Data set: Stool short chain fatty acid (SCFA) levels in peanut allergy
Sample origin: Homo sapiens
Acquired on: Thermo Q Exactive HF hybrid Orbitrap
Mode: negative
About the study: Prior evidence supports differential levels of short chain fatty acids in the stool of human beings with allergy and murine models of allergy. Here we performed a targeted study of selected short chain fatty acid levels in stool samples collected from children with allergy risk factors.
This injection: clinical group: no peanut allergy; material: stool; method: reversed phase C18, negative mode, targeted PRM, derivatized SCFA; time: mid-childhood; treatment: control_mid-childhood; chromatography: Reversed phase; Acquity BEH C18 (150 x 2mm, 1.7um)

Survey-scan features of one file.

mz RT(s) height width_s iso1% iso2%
188.9328 490 2.7e4 5 - -
264.0786 491 3.4e4 4 - -
260.0780 491 3.0e4 4 - -
294.9537 491 2.5e4 5 - -
362.8760 491 2.5e4 9 - -
420.0131 491 1.4e4 3 - -
176.9516 491 3.1e4 6 - -
181.9315 491 2.0e4 65 - -
263.0052 491 1.7e4 3 - -
403.1014 492 3.4e4 3 - -
174.9147 492 3.2e4 4 - -
361.0831 492 2.4e4 5 - -
304.1429 492 2.3e4 4 - -
427.9892 492 2.2e4 6 - -
160.9755 493 1.8e4 9 - -
308.9169 493 1.8e4 62 - -
445.1851 493 2.4e4 2 - -
312.1209 493 1.7e4 2 - -
241.8827 493 1.7e4 28 - -
182.8962 493 1.4e4 5 - -
240.9290 494 2.8e4 77 - -
233.9469 494 1.5e4 60 - -
228.1886 494 1.1e4 2 - -
164.9283 494 2.2e4 5 - -
343.8678 494 1.5e4 26 - -
254.9174 494 1.9e4 60 - -
201.1130 494 1.3e4 18 - -
248.8873 494 1.2e4 59 - -
154.9180 494 9.6e3 39 - -
219.9314 494 9.2e3 5 - -
318.9796 494 3.0e4 3 - -
282.9369 494 2.2e4 4 - -
176.8168 494 1.6e4 51 - -
292.9873 494 1.3e4 26 - -
321.9045 494 9.9e3 23 - -
494.1209 494 9.2e3 2 - -
356.9829 494 8.7e3 2 - -
297.9014 495 2.4e4 62 - -
210.9836 495 9.2e3 58 - -
186.9337 495 8.9e3 9 - -
192.9323 495 6.2e3 2 - -
366.8880 495 5.9e3 4 - -
192.9708 495 5.3e3 17 - -
174.9969 495 2.8e4 8 - -
388.8746 495 1.3e4 5 - -
275.9066 495 1.1e4 6 - -
287.9061 495 9.9e3 3 - -
354.9581 495 7.8e3 35 - -
204.9368 495 6.7e3 23 - -
320.9774 495 2.0e4 3 - -
235.9907 495 1.5e4 4 - -
248.9002 495 1.5e4 32 - -
413.8902 495 1.5e4 59 - -
214.8920 495 1.2e4 50 - -
181.0159 495 1.1e4 5 - -
351.9015 495 7.7e3 6 - -
180.8122 495 7.2e3 14 - -
205.0117 495 5.7e3 6 - -
210.9293 495 5.5e3 9 - -
337.8898 495 1.3e4 60 - -
182.9882 495 1.1e4 13 - -
193.9264 495 7.4e3 9 - -
243.0109 495 6.5e3 12 - -
271.9024 495 6.3e3 24 - -
198.9224 495 6.1e3 13 - -
250.1453 496 1.1e4 58 - -
405.8772 496 8.8e3 57 - -
492.8068 496 6.2e3 4 - -
415.8675 496 5.6e3 3 - -
173.0815 496 1.2e4 54 - -
169.0865 496 6.2e3 2 - -
255.0700 496 6.0e3 6 - -
320.9043 496 1.1e4 26 - -
316.8752 496 7.6e3 58 - -
348.8601 496 6.9e3 3 - -
253.9555 497 2.1e4 60 - -
277.9147 497 1.5e4 59 - -
383.2045 497 9.4e3 2 - -
445.1126 497 7.2e3 2 - -
339.9105 497 7.1e3 5 - -
366.9315 497 7.1e3 5 - -
377.8446 497 6.6e3 15 - -
294.9823 497 5.3e3 5 - -
168.0297 497 1.3e4 15 - -
495.8471 497 1.0e4 14 - -
300.9326 497 5.5e3 7 - -
209.9190 497 5.4e3 8 - -
228.1606 498 2.4e4 4 17 -
166.9262 498 2.2e4 49 - -
174.9979 498 1.3e4 1 - -
326.0922 498 7.9e3 3 - -
207.8778 498 6.8e3 13 - -
424.9918 498 6.2e3 3 - -
210.0407 498 5.4e3 11 - -
187.9341 498 6.7e3 6 - -
265.8904 499 1.7e4 59 - -
388.0909 499 1.4e4 3 - -
166.9074 499 1.3e4 21 - -
461.0704 499 1.2e4 3 - -
472.1596 499 1.1e4 3 - -
361.0719 499 1.0e4 3 - -
344.1454 499 9.4e3 2 - -
455.0533 499 8.6e3 3 - -
194.9882 499 7.1e3 14 - -
299.0270 499 6.3e3 2 - -
226.9181 499 1.6e4 62 - -
422.9940 499 9.1e3 3 - -
237.9248 499 8.7e3 20 - -
421.9861 499 5.9e3 2 - -
276.9226 499 5.7e3 8 - -
310.1608 499 1.4e4 4 - -
294.9856 499 9.7e3 7 - -
224.9135 499 6.1e3 25 - -
220.9131 499 5.3e3 6 - -
280.0944 499 2.7e4 4 17 -
294.1103 499 5.7e3 2 - -
343.0903 499 5.3e3 2 - -
236.9794 499 5.2e3 7 - -
435.8949 499 5.1e3 2 - -
248.0680 500 1.3e4 4 - -
171.1022 500 9.0e3 39 - -
156.9869 500 6.1e3 23 - -
266.9244 500 2.1e4 38 - -
235.8618 500 1.5e4 5 - -
370.1376 500 1.2e4 2 - -
314.9247 500 9.7e3 24 - -
388.1352 500 6.7e3 1 - -
171.0195 500 6.4e3 11 - -
174.9144 500 2.3e4 5 - -
267.8485 500 8.4e3 57 - -
242.8767 500 5.6e3 19 - -
219.8627 500 5.6e3 2 - -
307.8566 500 1.9e4 60 - -
309.8571 500 1.2e4 59 - -
199.8993 500 1.1e4 10 - -
343.1185 500 8.6e3 2 - -
481.8777 500 8.0e3 57 - -
421.8431 500 6.3e3 6 - -
197.9400 501 1.4e4 47 - -
316.8880 501 6.6e3 58 - -
182.9213 501 2.3e4 8 - -
339.1144 501 1.2e4 3 - -
339.9120 501 8.1e3 9 - -
385.1164 501 8.3e3 3 - -
385.9768 502 1.4e4 3 - -
162.0191 502 1.2e4 17 - -
273.9238 502 9.0e3 24 - -
159.8862 502 5.1e3 10 - -
349.1777 502 7.1e3 2 - -
225.0474 502 6.0e3 7 - -
174.9156 502 1.5e4 3 - -
235.8637 502 1.0e4 3 - -
239.0151 502 8.2e3 14 - -
180.9307 502 7.9e3 3 - -
174.0016 502 7.5e3 25 - -
210.9370 502 7.1e3 23 - -
293.1261 502 6.6e3 3 - -
189.0529 502 5.9e3 13 - -
374.9074 503 2.5e4 62 - -
174.9967 503 2.3e4 7 - -
302.8997 503 2.2e4 61 - -
458.1441 503 2.1e4 3 19 -
235.9905 503 1.5e4 6 - -
168.9233 503 1.1e4 24 - -
401.1476 503 7.8e3 3 - -
259.1556 503 6.2e3 4 - -
352.1751 503 2.9e4 3 - -
384.1860 503 1.1e4 3 - -
181.0159 503 1.1e4 6 - -
309.8707 503 8.9e3 28 - -
430.1914 503 6.8e3 3 - -
154.9276 503 5.1e3 8 - -
375.8444 504 1.0e4 59 - -
209.8337 504 9.5e3 17 - -
354.1722 504 8.7e3 3 - -
345.8649 504 6.9e3 35 - -
196.0249 504 5.5e3 15 - -
249.9052 504 5.3e3 6 - -
275.8802 504 2.8e4 63 - -
315.1920 504 2.4e4 3 - -
365.8899 504 7.3e3 3 - -
207.9842 504 6.8e3 12 - -
400.9102 504 6.6e3 5 - -
199.0022 504 5.7e3 10 - -
378.1880 504 5.6e3 2 - -
368.1662 504 1.1e4 3 - -
355.8559 504 6.9e3 8 - -
156.8947 504 5.6e3 19 - -
401.0960 504 5.6e3 2 - -
264.9098 504 5.1e3 3 - -
377.1666 505 8.9e3 3 - -
199.8987 505 8.8e3 6 - -
334.8813 505 7.2e3 56 - -
296.8909 505 6.9e3 58 - -
301.0312 505 5.1e3 19 - -
290.8740 505 5.1e3 6 - -
154.8978 505 8.1e3 34 - -
365.1473 505 7.4e3 4 - -
308.9076 505 5.3e3 6 - -
338.1002 505 2.2e4 3 - -
